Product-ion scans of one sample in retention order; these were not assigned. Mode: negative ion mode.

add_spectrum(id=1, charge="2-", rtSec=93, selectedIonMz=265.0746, Mz=np.array([52.623,59.013,59.613,60.042,64.122,66.535,69.271,73.333,75.478,78.066,80.076,80.287,88.250,96.960,97.481,101.343,114.762,117.999,118.529,136.394,175.066,175.620,181.258,191.877,214.590]), ab=np.array([4,100,5,5,5,4,4,6,5,5,4,5,4,95,5,5,5,5,5,5,5,5,6,5,5]))

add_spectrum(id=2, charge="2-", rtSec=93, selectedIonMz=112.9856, Mz=np.array([53.890,53.967,56.349,58.835,63.649,68.995,69.903,70.769,80.032,81.649,81.876,81.953,88.710,95.952,102.264,116.474]), ab=np.array([5,5,7,4,5,100,5,5,5,5,5,6,5,7,5,6]))

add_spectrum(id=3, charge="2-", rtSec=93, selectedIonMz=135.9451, Mz=np.array([57.447,65.349,78.495,80.965,83.281,109.942,135.945]), ab=np.array([3,3,4,25,4,100,100]))

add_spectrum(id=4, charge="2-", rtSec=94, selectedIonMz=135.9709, Mz=np.array([50.719,52.631,54.159,55.828,56.065,56.559,56.823,58.163,60.639,61.355,62.313,73.143,80.965,95.410,103.341,105.961,109.942,135.971,141.199]), ab=np.array([1,1,1,1,1,1,1,1,1,1,1,1,4,1,1,2,21,100,1]))

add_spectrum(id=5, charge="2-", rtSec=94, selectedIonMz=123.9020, Mz=np.array([51.014,52.716,55.496,68.107,68.955,73.412,82.618,88.776,100.162,101.018,122.119,123.902,134.053,139.713,141.505]), ab=np.array([1,1,1,1,1,1,1,1,1,1,1,100,1,1,1]))

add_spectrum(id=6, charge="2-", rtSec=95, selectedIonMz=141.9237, Mz=np.array([52.827,59.013,60.017,63.213,63.378,69.443,71.515,77.806,83.393,84.270,98.619,99.926,109.934,120.983,127.527,141.924]), ab=np.array([2,3,4,2,2,2,2,2,2,2,2,100,85,3,3,46]))

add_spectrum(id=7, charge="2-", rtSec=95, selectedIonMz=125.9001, Mz=np.array([50.846,52.335,53.767,54.544,55.959,56.800,66.459,71.431,83.741,85.445,90.096,111.176,112.372,125.900,135.349,139.385]), ab=np.array([1,1,1,1,1,1,1,1,1,1,1,1,1,100,1,1]))

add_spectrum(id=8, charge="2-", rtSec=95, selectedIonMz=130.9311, Mz=np.array([53.967,56.480,57.101,61.031,61.510,64.555,81.983,100.016,109.447,113.552,130.931,140.339]), ab=np.array([2,2,2,2,2,2,2,2,2,2,100,2]))

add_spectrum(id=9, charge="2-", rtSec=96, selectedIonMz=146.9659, Mz=np.array([57.687,60.826,61.988,64.420,67.514,70.725,72.000,77.627,94.061,110.843,130.129]), ab=np.array([3,3,100,3,4,4,4,4,4,4,4]))

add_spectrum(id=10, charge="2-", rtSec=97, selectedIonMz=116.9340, Mz=np.array([99.926]), ab=np.array([100]))

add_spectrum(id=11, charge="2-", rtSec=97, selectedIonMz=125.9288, Mz=np.array([51.060,55.947,57.456,59.308,59.396,61.830,67.606,74.722,83.574,91.719,102.850,106.835,111.403,116.899,122.960,125.929,128.824]), ab=np.array([2,2,1,2,2,2,2,2,2,2,2,2,2,2,2,100,2]))

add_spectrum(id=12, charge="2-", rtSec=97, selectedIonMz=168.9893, Mz=np.array([51.576,52.976,58.011,67.350,77.258,77.321,83.047,109.616,113.537,119.151,121.552,122.076,139.112,144.730,168.989,189.500]), ab=np.array([5,7,5,5,7,6,5,7,9,6,7,6,7,7,100,7]))

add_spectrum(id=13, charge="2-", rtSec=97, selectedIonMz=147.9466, Mz=np.array([63.415,63.785,66.181,73.606,74.101,80.063,83.352,91.631,103.957,109.056,127.496,130.233,135.428,147.947,155.791,160.708]), ab=np.array([2,2,2,2,3,2,3,3,100,2,2,2,3,10,3,3]))

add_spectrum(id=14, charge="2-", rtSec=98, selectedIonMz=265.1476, Mz=np.array([52.932,56.717,59.013,60.749,62.681,63.500,64.177,64.858,66.792,87.673,89.063,89.428,96.302,96.960,103.575,104.564,104.984,114.027,114.435,115.217,118.444,143.422,175.752,202.041,224.583,265.148]), ab=np.array([1,1,38,2,2,2,1,1,1,2,1,1,1,37,2,2,1,2,2,2,2,2,2,2,2,100]))

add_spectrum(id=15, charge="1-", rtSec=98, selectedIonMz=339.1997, Mz=np.array([74.048,117.995,121.903,231.734,339.200]), ab=np.array([2,2,2,2,100]))

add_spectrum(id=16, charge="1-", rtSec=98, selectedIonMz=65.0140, Mz=np.array([51.057,56.797,60.814,61.908,65.014]), ab=np.array([1,1,1,1,100]))

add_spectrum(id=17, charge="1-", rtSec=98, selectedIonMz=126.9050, Mz=np.array([52.012,85.884,99.119,126.905]), ab=np.array([2,2,2,100]))

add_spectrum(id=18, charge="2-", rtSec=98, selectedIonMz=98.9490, Mz=np.array([75.509,91.614,93.646,98.949]), ab=np.array([2,1,1,100]))

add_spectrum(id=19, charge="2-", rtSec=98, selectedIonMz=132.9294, Mz=np.array([52.482,78.296,80.650,84.251,108.182,121.592,132.929]), ab=np.array([5,7,5,6,6,6,100]))

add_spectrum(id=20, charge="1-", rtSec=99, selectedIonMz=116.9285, Mz=np.array([99.926,116.929]), ab=np.array([11,100]))

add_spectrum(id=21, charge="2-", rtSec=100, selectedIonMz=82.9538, Mz=np.array([66.959,82.954]), ab=np.array([4,100]))

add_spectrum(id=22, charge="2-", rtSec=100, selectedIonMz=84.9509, Mz=np.array([68.956,84.951]), ab=np.array([3,100]))

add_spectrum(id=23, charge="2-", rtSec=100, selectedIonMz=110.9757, Mz=np.array([79.957,80.965,95.952,110.976]), ab=np.array([9,2,3,100]))

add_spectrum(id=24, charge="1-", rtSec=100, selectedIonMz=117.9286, Mz=np.array([100.926,117.929]), ab=np.array([9,100]))

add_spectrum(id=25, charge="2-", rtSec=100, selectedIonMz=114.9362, Mz=np.array([97.931,114.937]), ab=np.array([4,100]))

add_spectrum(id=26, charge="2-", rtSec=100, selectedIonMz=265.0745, Mz=np.array([59.013,69.723,83.735,85.111,87.972,96.960,97.245,100.116,108.306,117.110,196.299,196.721,248.512]), ab=np.array([100,4,5,4,5,93,5,5,5,5,5,5,5]))

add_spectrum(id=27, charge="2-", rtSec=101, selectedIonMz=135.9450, Mz=np.array([50.195,50.201,53.679,53.705,57.432,57.632,67.607,74.299,80.965,81.801,89.508,95.221,100.537,101.249,103.785,109.942,128.608,135.945,147.339,148.971,153.775,154.063]), ab=np.array([4,4,4,4,3,4,3,5,23,4,4,4,4,4,4,64,4,100,4,4,4,5]))

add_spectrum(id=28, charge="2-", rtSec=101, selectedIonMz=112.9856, Mz=np.array([52.908,52.993,54.371,56.544,57.089,68.995,74.228,75.752,78.558,79.926,81.953,82.214,86.784,88.925,92.546,95.952,98.414,105.242,106.356,106.360,120.498,122.405]), ab=np.array([4,3,4,4,4,100,5,4,5,4,6,5,4,4,4,8,4,5,4,4,6,5]))

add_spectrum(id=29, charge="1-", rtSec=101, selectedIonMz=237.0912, Mz=np.array([79.957,115.871,134.840,161.144,206.796,208.830,217.144,223.082,237.091]), ab=np.array([5,2,2,3,3,3,3,3,100]))

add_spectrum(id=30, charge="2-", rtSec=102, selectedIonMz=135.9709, Mz=np.array([57.890,64.123,79.721,80.965,82.409,88.676,105.040,105.961,109.942,117.295,125.205,135.971,140.669,151.482]), ab=np.array([1,1,1,6,1,1,1,1,21,1,1,100,1,1]))

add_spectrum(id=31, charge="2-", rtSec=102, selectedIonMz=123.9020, Mz=np.array([61.653,62.395,71.527,73.006,76.097,77.324,86.364,92.502,94.074,96.504,108.117,108.494,112.459,118.210,118.777,123.902,130.396,134.454,136.820]), ab=np.array([1,1,1,1,1,1,1,1,1,1,1,1,1,1,1,100,1,1,1]))

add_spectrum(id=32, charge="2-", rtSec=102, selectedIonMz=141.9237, Mz=np.array([58.075,59.013,60.017,71.396,98.339,99.926,109.934,111.003,112.518,130.076,141.924]), ab=np.array([2,5,3,2,3,100,59,2,3,3,31]))

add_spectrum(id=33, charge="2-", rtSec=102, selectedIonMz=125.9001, Mz=np.array([51.183,54.113,64.823,68.782,68.993,80.796,87.449,90.702,90.991,97.127,98.051,101.709,104.198,117.497,125.900,142.244]), ab=np.array([1,1,1,1,1,1,1,1,1,1,1,1,1,1,100,1]))

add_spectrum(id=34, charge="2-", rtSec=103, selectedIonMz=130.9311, Mz=np.array([50.010,50.060,58.655,62.648,66.086,66.824,67.624,69.164,70.963,73.263,74.705,85.923,86.139,90.625,109.441,114.706,120.590,130.931,133.950,149.992]), ab=np.array([3,3,3,3,3,3,3,3,3,3,3,3,3,3,3,4,4,100,3,4]))

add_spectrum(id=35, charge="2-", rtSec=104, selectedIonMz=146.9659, Mz=np.array([51.506,53.645,54.373,57.298,61.988,70.635,73.978,90.203,97.350,101.659,102.549,103.008,118.090,119.937,125.848,137.932,138.074,143.561]), ab=np.array([3,3,3,3,100,3,3,3,4,3,4,4,4,4,4,4,4,4]))

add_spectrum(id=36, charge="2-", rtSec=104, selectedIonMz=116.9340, Mz=np.array([99.926]), ab=np.array([100]))

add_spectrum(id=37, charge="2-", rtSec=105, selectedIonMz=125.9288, Mz=np.array([51.654,53.848,62.032,64.540,67.871,68.911,69.977,75.653,79.708,86.345,91.894,101.434,102.045,125.929,130.621,131.331]), ab=np.array([1,1,2,2,2,2,2,2,2,2,2,2,2,100,2,2]))

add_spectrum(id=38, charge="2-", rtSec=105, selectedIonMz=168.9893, Mz=np.array([50.797,53.119,56.063,57.311,57.899,58.424,59.535,61.088,61.732,66.605,71.403,91.661,91.738,92.019,105.183,124.823,132.868,139.011,168.989,176.423,185.058]), ab=np.array([4,5,5,5,5,5,5,6,5,4,5,5,6,6,6,5,7,6,100,5,5]))

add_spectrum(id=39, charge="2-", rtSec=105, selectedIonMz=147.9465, Mz=np.array([51.488,52.384,55.107,58.508,59.807,63.276,64.913,65.262,71.117,72.582,75.626,76.516,81.058,81.300,85.166,86.211,87.256,87.365,92.608,98.616,103.957,107.467,117.604,147.947,164.462]), ab=np.array([2,2,2,2,2,2,2,2,2,2,2,2,2,3,3,2,3,2,2,2,100,2,3,11,2]))

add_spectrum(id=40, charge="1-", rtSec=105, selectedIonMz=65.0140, Mz=np.array([64.006,65.014]), ab=np.array([4,100]))

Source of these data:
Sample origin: Mus musculus
Mass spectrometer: Thermo Exactive Plus Orbitrap
Run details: method: HILIC, negative mode; genotype: wild type; time: 9 h; material: bone marrow-derived macrophages; treatment: cystine starvation plus LPS; chromatography: HILIC; XBridge BEH Amide (150 x 2.1mm, 2.5um)
Title: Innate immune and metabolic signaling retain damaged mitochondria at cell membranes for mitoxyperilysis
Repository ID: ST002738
